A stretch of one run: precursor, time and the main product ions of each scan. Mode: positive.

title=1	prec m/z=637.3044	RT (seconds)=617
mz,abundance
141.066,0.011
147.115,0.041
163.012,0.007
189.165,0.008
239.046,0.013
240.047,0.010
260.991,0.010
337.022,0.140
338.022,0.010
393.087,0.136
394.087,0.025
469.115,0.020
470.120,0.011
525.178,0.086
526.178,0.027
538.516,0.007
581.243,0.344
582.246,0.118
583.248,0.018
634.493,0.009
635.489,0.023
637.304,1.000
$$$$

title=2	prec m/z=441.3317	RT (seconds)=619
mz,abundance
110.025,0.038
122.069,0.028
123.116,0.047
149.141,0.037
158.033,0.075
160.049,0.028
163.113,0.053
165.089,0.056
170.034,0.034
179.069,0.046
184.075,0.033
224.128,0.034
261.255,0.028
276.124,0.042
314.988,0.028
315.278,0.031
331.203,0.030
341.224,0.029
343.167,0.034
427.362,0.039
439.325,0.066
441.332,1.000
$$$$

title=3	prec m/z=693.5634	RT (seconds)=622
mz,abundance
115.036,0.035
163.150,0.041
186.093,0.037
192.106,0.039
275.203,0.039
298.235,0.039
302.808,0.035
351.285,0.165
352.292,0.088
363.284,0.044
365.301,0.095
367.318,0.076
389.251,0.035
437.185,0.037
542.412,0.038
551.480,0.039
552.502,0.044
675.448,0.038
686.414,0.035
691.477,0.041
691.535,0.064
693.565,1.000
$$$$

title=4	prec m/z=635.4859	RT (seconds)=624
mz,abundance
86.098,0.031
137.059,0.021
198.052,0.054
199.052,0.027
216.062,0.269
217.063,0.046
257.210,0.035
258.104,0.020
264.271,0.020
313.276,0.025
321.233,0.062
336.253,0.026
337.009,0.023
337.235,0.184
338.235,0.037
339.249,0.037
538.490,0.028
598.270,0.020
632.423,0.096
633.349,0.020
633.438,0.049
635.487,1.000
$$$$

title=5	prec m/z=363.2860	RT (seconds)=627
mz,abundance
116.986,0.076
136.119,0.070
173.157,0.067
179.113,0.052
197.099,0.115
198.009,0.064
199.137,0.067
223.024,0.045
240.154,0.067
247.023,0.061
249.975,0.073
254.080,0.070
268.263,0.052
299.257,0.070
307.164,0.058
312.057,0.055
322.209,0.055
334.311,0.061
347.333,0.067
361.248,0.067
361.277,0.212
363.289,1.000
$$$$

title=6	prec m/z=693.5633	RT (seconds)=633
mz,abundance
83.086,0.014
109.068,0.013
135.114,0.019
140.064,0.014
175.072,0.015
274.187,0.015
279.229,0.013
340.311,0.014
351.248,0.020
353.264,0.040
363.275,0.033
423.285,0.014
551.514,0.022
627.263,0.013
635.293,0.013
690.311,0.016
690.464,0.018
691.421,0.016
691.464,0.020
691.521,0.035
691.570,0.013
693.563,1.000
$$$$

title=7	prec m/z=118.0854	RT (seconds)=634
mz,abundance
112.954,0.039
118.085,1.000
$$$$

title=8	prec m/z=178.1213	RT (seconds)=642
mz,abundance
91.052,0.096
119.053,0.083
127.039,0.093
137.963,0.060
153.932,0.060
153.966,0.073
155.970,0.073
158.973,0.089
178.123,1.000
$$$$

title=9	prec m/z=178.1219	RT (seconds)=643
mz,abundance
119.047,0.141
137.068,0.053
138.960,0.068
153.942,0.103
155.931,0.103
158.960,0.048
178.124,1.000
$$$$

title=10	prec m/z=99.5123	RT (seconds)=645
mz,abundance
78.998,0.284
88.007,1.000
97.011,0.504
98.006,0.293
$$$$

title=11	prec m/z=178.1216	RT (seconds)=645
mz,abundance
91.056,0.053
110.097,0.071
119.034,0.074
119.044,0.109
134.012,0.109
137.929,0.121
153.945,0.071
155.984,0.118
178.118,1.000
$$$$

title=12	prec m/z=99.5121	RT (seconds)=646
mz,abundance
82.519,0.250
88.005,0.482
89.503,0.286
97.011,0.348
99.510,1.000
$$$$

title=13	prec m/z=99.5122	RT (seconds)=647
mz,abundance
78.989,0.177
88.006,0.241
90.507,0.291
96.540,0.234
97.512,0.120
99.512,1.000
$$$$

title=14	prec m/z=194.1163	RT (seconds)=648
mz,abundance
120.081,0.090
124.083,0.057
133.051,0.093
135.042,0.226
136.045,0.057
194.120,1.000
$$$$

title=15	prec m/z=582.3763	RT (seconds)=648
mz,abundance
106.043,0.114
148.079,0.091
163.113,0.156
166.053,0.133
179.075,0.136
195.125,0.097
302.736,0.114
320.158,0.117
377.239,0.104
382.221,0.097
397.368,1.000
398.363,0.565
404.215,0.094
410.361,0.133
432.378,0.094
517.100,0.097
561.244,0.094
562.428,0.110
564.361,0.270
580.382,0.136
580.423,0.247
582.378,0.770
$$$$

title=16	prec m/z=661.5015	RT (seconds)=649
mz,abundance
150.140,0.018
158.121,0.018
184.075,0.017
185.073,0.018
292.250,0.020
314.282,0.019
337.233,0.839
338.237,0.136
339.290,0.024
347.254,0.086
348.259,0.017
365.286,0.020
438.268,0.019
522.520,0.020
523.472,0.038
524.503,0.026
572.303,0.019
630.865,0.019
658.480,0.024
659.346,0.030
659.493,0.033
661.500,1.000
$$$$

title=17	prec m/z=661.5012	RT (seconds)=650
mz,abundance
135.112,0.020
221.991,0.020
229.885,0.022
259.050,0.020
281.238,0.021
337.233,0.837
338.237,0.267
339.236,0.032
347.255,0.151
348.258,0.040
349.264,0.020
378.278,0.030
512.694,0.020
523.465,0.022
523.494,0.025
524.498,0.049
551.337,0.026
620.735,0.018
658.378,0.025
658.573,0.029
659.469,0.066
661.500,1.000
$$$$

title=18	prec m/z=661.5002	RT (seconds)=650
mz,abundance
133.100,0.019
298.860,0.014
313.290,0.015
337.233,0.414
338.235,0.122
347.254,0.162
348.259,0.015
383.364,0.017
394.286,0.016
495.256,0.017
496.717,0.018
523.478,0.028
524.505,0.027
525.500,0.038
593.380,0.017
658.470,0.035
658.559,0.029
658.883,0.018
659.481,0.065
659.547,0.032
659.762,0.016
661.500,1.000
$$$$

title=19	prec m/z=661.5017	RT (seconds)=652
mz,abundance
157.107,0.139
162.136,0.121
216.058,0.256
248.147,0.135
299.255,0.256
313.274,0.143
315.200,0.135
336.344,0.161
337.236,1.000
339.236,0.135
347.238,0.128
348.249,0.157
439.202,0.125
524.497,0.278
525.511,0.135
641.468,0.172
658.456,0.154
658.503,0.139
658.539,0.187
659.437,0.146
659.523,0.139
661.508,0.725
$$$$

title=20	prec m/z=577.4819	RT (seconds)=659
mz,abundance
85.099,0.072
113.951,0.060
121.107,0.072
139.149,0.111
145.044,0.102
146.956,0.062
168.039,0.062
175.144,0.060
184.073,0.072
204.128,0.064
223.120,0.077
286.263,0.072
293.075,0.064
301.151,0.111
395.381,0.106
473.393,0.066
557.456,0.062
560.404,0.066
574.473,0.081
575.383,0.143
575.484,0.085
577.477,1.000
$$$$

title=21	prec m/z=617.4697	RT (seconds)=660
mz,abundance
82.953,0.097
119.086,0.074
122.092,0.074
138.066,0.083
145.082,0.069
168.004,0.079
182.109,0.088
188.070,0.072
217.153,0.076
279.036,0.081
355.988,0.076
383.368,0.113
384.379,0.083
395.369,0.107
417.385,0.132
557.353,0.102
605.477,0.132
614.440,0.132
614.509,0.079
615.442,0.261
615.544,0.111
617.474,1.000
$$$$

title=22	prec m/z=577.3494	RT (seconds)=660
mz,abundance
83.085,0.084
154.087,0.065
163.066,0.084
172.127,0.069
183.178,0.063
202.123,0.111
209.131,0.061
243.111,0.063
274.179,0.084
313.289,0.086
332.237,0.063
364.327,0.067
395.367,0.285
471.312,0.061
486.346,0.065
557.821,0.082
564.360,0.069
574.342,0.090
574.413,0.071
574.456,0.130
575.470,0.128
577.356,1.000
$$$$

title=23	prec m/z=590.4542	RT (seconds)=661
mz,abundance
100.112,0.044
120.088,0.036
137.134,0.050
184.055,0.038
278.258,0.040
280.090,0.052
291.125,0.038
293.100,0.056
294.111,0.115
308.126,0.173
322.150,0.041
364.193,0.080
378.208,0.041
392.223,0.057
406.238,0.069
560.407,0.036
572.394,0.037
574.420,0.071
575.429,0.050
587.410,0.134
587.494,0.046
590.456,1.000
$$$$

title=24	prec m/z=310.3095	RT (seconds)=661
mz,abundance
107.083,0.042
192.019,0.045
197.998,0.031
212.115,0.028
239.156,0.017
249.079,0.028
253.210,0.028
270.276,0.032
273.260,0.023
275.104,0.032
290.885,0.058
291.261,0.034
295.697,0.020
310.311,1.000
$$$$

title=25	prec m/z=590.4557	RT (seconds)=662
mz,abundance
184.071,0.051
278.119,0.046
294.110,0.082
295.117,0.087
308.129,0.158
309.165,0.044
367.318,0.052
378.203,0.057
379.208,0.054
384.370,0.037
392.216,0.046
393.231,0.038
406.231,0.079
407.249,0.081
434.262,0.046
470.020,0.043
569.521,0.043
587.405,0.130
587.513,0.043
588.395,0.062
588.450,0.044
590.456,1.000
$$$$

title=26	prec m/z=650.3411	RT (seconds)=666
mz,abundance
144.060,0.164
186.073,0.311
204.084,0.304
234.981,0.081
264.265,0.402
278.997,0.103
280.991,0.146
291.000,0.073
297.007,0.208
320.026,0.116
366.140,0.557
367.133,0.106
381.031,0.126
569.309,0.076
641.335,0.110
641.855,0.071
647.399,0.121
647.452,0.146
647.545,0.123
648.407,0.095
648.515,0.095
650.340,1.000
$$$$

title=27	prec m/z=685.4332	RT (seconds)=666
mz,abundance
159.120,0.062
176.132,0.060
263.239,0.098
273.222,0.072
293.217,0.066
311.826,0.080
335.244,0.070
337.274,0.064
355.190,0.070
355.268,0.088
389.268,0.166
621.571,0.066
635.496,0.070
644.465,0.074
668.504,0.122
671.511,0.092
681.575,0.076
682.413,0.084
682.496,0.104
683.315,0.072
683.461,0.106
685.436,1.000
$$$$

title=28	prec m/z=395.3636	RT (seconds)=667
mz,abundance
83.087,1.000
116.065,0.257
121.093,0.163
139.148,0.322
176.970,0.302
187.143,0.153
190.998,0.243
197.169,0.193
215.180,0.129
217.020,0.153
236.986,0.168
237.993,0.233
255.211,0.203
258.146,0.134
285.253,0.153
286.083,0.153
293.002,0.129
311.271,0.144
355.251,0.129
380.322,0.163
393.325,0.139
395.362,0.376
$$$$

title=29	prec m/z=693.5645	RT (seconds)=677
mz,abundance
82.944,0.044
101.072,0.038
117.066,0.041
175.130,0.037
201.169,0.042
282.279,0.055
307.198,0.040
353.262,0.043
409.258,0.063
492.476,0.072
510.484,0.164
528.496,0.266
529.502,0.158
551.503,0.091
552.513,0.044
649.376,0.045
654.381,0.040
690.445,0.087
690.527,0.089
691.449,0.113
691.514,0.189
693.569,1.000
$$$$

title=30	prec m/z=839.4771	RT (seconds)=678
mz,abundance
167.103,0.020
273.162,0.012
281.135,0.014
295.151,0.074
296.154,0.013
313.163,0.014
383.165,0.054
419.241,0.014
435.276,0.012
479.260,0.083
480.259,0.038
567.314,0.065
568.304,0.020
632.400,0.012
647.480,0.013
655.316,0.013
751.407,0.020
752.431,0.014
835.556,0.019
836.590,0.018
837.594,0.020
839.477,1.000
$$$$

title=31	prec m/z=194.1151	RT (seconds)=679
mz,abundance
135.044,0.461
138.056,0.106
149.104,0.089
194.118,1.000
$$$$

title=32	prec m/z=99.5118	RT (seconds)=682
mz,abundance
97.010,1.000
$$$$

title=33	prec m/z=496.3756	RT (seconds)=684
mz,abundance
147.110,0.038
174.089,0.033
202.126,0.049
218.155,0.035
226.128,0.037
254.108,0.043
254.150,0.050
324.238,0.045
354.206,0.034
371.226,0.034
372.252,0.038
382.241,0.042
396.249,0.059
452.317,0.117
472.348,0.039
480.352,0.047
481.348,0.072
493.302,0.066
494.255,0.044
494.339,0.046
494.457,0.058
496.380,1.000
$$$$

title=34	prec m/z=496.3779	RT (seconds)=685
mz,abundance
83.084,0.031
109.102,0.057
144.147,0.034
159.116,0.034
175.137,0.034
215.099,0.034
217.143,0.046
225.110,0.048
230.153,0.040
253.146,0.036
255.162,0.034
270.177,0.032
285.110,0.033
368.218,0.034
384.251,0.032
430.890,0.033
452.318,0.065
453.321,0.033
481.426,0.034
494.378,0.036
494.443,0.051
496.379,1.000
$$$$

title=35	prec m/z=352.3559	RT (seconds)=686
mz,abundance
95.084,0.098
104.962,0.046
146.004,0.048
152.113,0.035
205.119,0.042
231.008,0.041
236.916,0.052
250.102,0.042
263.232,0.048
268.952,0.033
270.062,0.063
293.133,0.098
310.946,0.039
312.322,0.184
314.155,0.053
317.145,0.048
331.304,0.046
332.296,0.041
350.270,0.059
350.305,0.094
350.334,0.063
352.358,1.000
$$$$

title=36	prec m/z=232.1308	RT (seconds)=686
mz,abundance
91.959,0.051
146.091,0.070
147.016,0.105
149.074,0.074
159.082,0.058
162.084,0.082
167.106,0.125
173.097,0.086
174.129,0.109
176.111,0.097
184.871,0.051
184.886,0.105
188.070,0.101
189.076,0.280
189.923,0.062
190.079,0.121
204.104,0.218
205.099,0.101
216.103,0.047
217.114,0.093
232.133,1.000
$$$$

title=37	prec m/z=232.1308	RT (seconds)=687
mz,abundance
136.110,0.069
149.070,0.083
175.094,0.125
176.105,0.086
184.888,0.109
187.125,0.066
193.039,0.089
204.100,0.489
205.025,0.119
205.113,0.112
213.122,0.063
215.092,0.059
217.159,0.102
232.133,1.000
$$$$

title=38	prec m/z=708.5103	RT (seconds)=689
mz,abundance
184.072,0.727
185.067,0.125
327.079,0.259
355.263,0.321
356.267,0.135
383.143,0.240
439.205,0.833
440.205,0.118
495.263,0.913
496.265,0.281
498.280,0.103
551.326,0.480
552.335,0.244
607.387,1.000
608.393,0.233
663.450,0.762
664.454,0.460
665.461,0.271
706.472,0.118
706.532,0.170
706.578,0.130
708.507,0.815
$$$$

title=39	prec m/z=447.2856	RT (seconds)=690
mz,abundance
139.058,0.062
151.075,0.082
155.010,0.119
165.088,0.067
175.107,0.072
181.085,0.065
187.035,0.633
189.036,0.082
205.118,0.072
220.178,0.069
249.057,0.094
343.188,0.065
385.049,0.077
394.264,0.062
411.388,0.099
427.330,0.084
428.679,0.097
429.365,0.216
430.887,0.069
445.234,0.109
445.370,0.087
447.288,1.000
$$$$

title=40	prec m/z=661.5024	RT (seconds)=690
mz,abundance
99.081,0.056
175.147,0.061
222.088,0.065
305.251,0.081
307.105,0.074
327.076,0.191
383.141,0.159
384.135,0.088
409.769,0.096
439.203,0.366
440.206,0.114
452.299,0.061
495.263,0.359
496.264,0.198
551.327,0.315
552.339,0.116
607.400,0.222
608.415,0.067
658.544,0.096
659.441,0.079
659.565,0.058
661.502,1.000
$$$$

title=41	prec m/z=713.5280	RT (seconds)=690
mz,abundance
146.102,0.071
161.133,0.091
163.077,0.086
176.786,0.108
273.149,0.079
283.284,0.071
284.817,0.073
303.145,0.071
323.249,0.093
425.194,0.095
440.210,0.095
484.520,0.071
495.256,0.099
496.277,0.143
609.392,0.194
664.461,0.141
665.475,0.086
709.745,0.108
710.522,0.183
711.465,0.077
711.522,0.170
713.534,1.000
$$$$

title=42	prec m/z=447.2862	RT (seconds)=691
mz,abundance
98.983,0.111
140.071,0.120
155.010,0.106
167.154,0.111
168.110,0.106
177.128,0.106
178.985,0.111
187.035,0.691
196.110,0.115
204.923,0.134
205.994,0.157
207.026,0.115
276.074,0.120
293.803,0.106
311.976,0.111
348.998,0.166
355.216,0.147
365.222,0.111
377.957,0.115
427.371,0.134
445.241,0.143
447.284,1.000
$$$$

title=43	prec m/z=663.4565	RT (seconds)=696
mz,abundance
136.104,0.062
206.079,0.076
224.092,0.150
232.178,0.058
282.290,0.062
299.246,0.055
307.104,0.063
327.075,0.190
363.182,0.073
383.140,0.165
439.206,0.325
495.270,0.583
496.278,0.131
523.472,0.078
551.326,0.440
552.327,0.172
607.384,0.325
608.393,0.158
660.449,0.059
661.332,0.061
661.490,0.074
663.454,1.000
$$$$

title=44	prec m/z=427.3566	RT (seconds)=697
mz,abundance
83.084,0.150
133.100,0.060
147.117,0.086
148.117,0.084
149.099,0.114
159.117,0.088
177.123,0.079
198.208,0.064
198.985,0.081
213.003,0.093
231.174,0.088
247.165,0.060
260.000,0.067
366.147,0.060
386.242,0.065
386.756,0.069
395.252,0.060
409.355,0.069
411.296,0.072
411.360,0.179
425.296,0.076
427.359,1.000
$$$$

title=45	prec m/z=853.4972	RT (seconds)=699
mz,abundance
153.099,0.024
183.116,0.032
184.072,0.056
227.175,0.034
275.092,0.027
295.150,0.077
309.164,0.038
373.200,0.032
383.170,0.030
384.163,0.028
479.252,0.079
480.257,0.033
567.322,0.039
581.330,0.070
669.353,0.031
720.543,0.024
752.438,0.029
808.007,0.090
836.400,0.026
850.581,0.039
851.513,0.031
853.492,1.000
$$$$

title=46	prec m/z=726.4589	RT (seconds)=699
mz,abundance
184.072,0.026
551.335,0.016
663.456,0.025
664.467,0.022
685.295,0.013
685.436,1.000
686.354,0.016
686.441,0.517
687.439,0.103
688.454,0.013
723.526,0.012
724.555,0.011
726.465,0.016
$$$$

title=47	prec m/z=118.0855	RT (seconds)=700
mz,abundance
117.956,0.222
117.978,0.054
118.086,1.000
$$$$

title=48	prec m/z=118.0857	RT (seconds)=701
mz,abundance
94.943,0.185
118.085,1.000
$$$$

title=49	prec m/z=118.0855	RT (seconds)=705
mz,abundance
76.935,0.042
118.085,1.000
$$$$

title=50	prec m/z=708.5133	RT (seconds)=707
mz,abundance
184.069,0.074
307.111,0.054
327.076,0.167
363.176,0.042
383.137,0.167
384.142,0.086
439.201,0.517
440.201,0.111
495.265,0.766
496.269,0.159
551.329,0.443
552.334,0.169
607.312,0.055
607.394,0.666
608.306,0.034
608.392,0.255
609.398,0.034
663.455,0.663
664.457,0.421
665.474,0.089
705.513,0.072
708.513,1.000
$$$$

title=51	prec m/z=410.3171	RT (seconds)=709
mz,abundance
81.070,0.148
82.076,0.082
121.063,0.085
135.113,0.088
140.981,0.091
141.004,0.076
151.073,0.742
153.022,0.076
174.128,0.091
177.164,0.076
179.026,0.097
189.093,0.182
191.176,0.161
203.103,0.124
204.179,0.082
243.000,0.079
243.175,0.094
247.172,0.121
249.187,0.088
388.216,0.091
407.930,0.088
410.315,1.000
$$$$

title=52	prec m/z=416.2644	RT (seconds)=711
mz,abundance
97.027,0.220
131.994,0.065
169.039,0.080
210.085,0.069
218.033,0.076
254.016,0.071
270.282,0.073
283.277,0.069
374.217,0.065
375.745,0.071
386.243,0.071
395.756,0.601
395.997,0.093
396.254,0.485
396.750,0.394
397.252,0.172
397.782,0.084
404.757,1.000
405.263,0.274
405.758,0.222
406.255,0.213
416.262,0.099
$$$$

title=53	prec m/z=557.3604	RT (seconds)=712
mz,abundance
135.112,0.042
294.108,0.037
297.082,0.060
297.109,0.047
349.133,0.051
351.168,0.082
352.166,0.071
353.163,0.064
355.166,0.054
365.163,0.037
377.176,0.063
403.182,0.041
406.200,0.036
413.309,0.035
419.178,0.044
419.217,0.323
420.221,0.045
428.277,0.106
539.345,0.036
540.373,0.059
555.399,0.038
557.361,1.000
$$$$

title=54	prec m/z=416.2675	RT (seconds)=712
mz,abundance
97.027,0.359
147.965,0.120
151.107,0.109
177.002,0.138
183.010,0.152
244.033,0.130
252.266,0.116
282.284,0.123
300.297,0.120
302.098,0.145
340.157,0.123
375.244,0.116
395.755,1.000
396.248,0.185
396.720,0.185
396.760,0.268
397.271,0.149
398.098,0.116
404.757,0.931
405.259,0.587
405.758,0.264
406.247,0.221
$$$$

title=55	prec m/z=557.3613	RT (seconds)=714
mz,abundance
135.115,0.057
223.088,0.039
242.115,0.062
269.077,0.039
282.273,0.049
351.152,0.047
352.163,0.066
365.164,0.048
377.170,0.096
403.225,0.062
419.218,0.150
420.221,0.089
421.226,0.097
428.279,0.075
489.308,0.056
502.165,0.039
518.363,0.044
540.363,0.069
554.407,0.045
555.392,0.055
555.445,0.040
557.361,1.000
$$$$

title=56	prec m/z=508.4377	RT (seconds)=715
mz,abundance
125.851,0.063
127.069,0.076
128.086,0.052
139.075,0.206
140.084,0.048
149.126,0.044
167.069,0.039
177.092,0.063
234.165,0.042
261.260,0.038
284.301,0.039
319.298,0.103
336.349,0.044
357.209,0.063
389.382,0.048
417.371,0.070
441.108,0.051
445.368,0.161
459.421,0.041
463.378,1.000
464.382,0.271
465.373,0.039
$$$$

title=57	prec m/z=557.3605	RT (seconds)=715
mz,abundance
87.031,0.074
174.052,0.067
203.173,0.074
204.092,0.102
232.127,0.151
253.110,0.081
275.196,0.081
283.248,0.072
342.243,0.151
349.139,0.072
377.171,0.098
419.220,0.302
420.223,0.202
428.283,0.107
490.301,0.093
499.211,0.081
535.515,0.081
540.378,0.161
554.890,0.086
555.291,0.109
555.404,0.079
557.361,1.000
$$$$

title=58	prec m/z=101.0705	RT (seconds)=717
mz,abundance
90.543,0.073
101.070,1.000
$$$$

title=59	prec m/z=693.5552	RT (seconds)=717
mz,abundance
124.997,0.030
184.070,0.064
266.281,0.032
308.293,0.055
309.296,0.049
326.306,0.056
341.261,0.030
342.281,0.029
365.267,0.029
534.527,0.067
550.516,0.400
551.463,0.038
551.513,0.162
552.536,1.000
553.485,0.055
553.534,0.275
554.565,0.042
690.484,0.029
690.558,0.044
691.489,0.089
691.543,0.244
693.555,0.523
$$$$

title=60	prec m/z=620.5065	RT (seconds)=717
mz,abundance
189.105,0.020
201.115,0.018
202.121,0.054
307.264,0.019
325.279,0.020
457.527,0.020
475.683,0.018
487.402,0.018
535.328,0.019
576.445,0.030
577.444,0.028
591.456,0.028
593.478,0.020
601.518,0.018
604.475,0.506
605.473,0.199
606.471,0.061
617.409,0.020
617.466,0.091
617.908,0.022
618.451,0.072
620.504,1.000
$$$$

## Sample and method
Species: Mus musculus
Mass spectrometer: maXis
Preparation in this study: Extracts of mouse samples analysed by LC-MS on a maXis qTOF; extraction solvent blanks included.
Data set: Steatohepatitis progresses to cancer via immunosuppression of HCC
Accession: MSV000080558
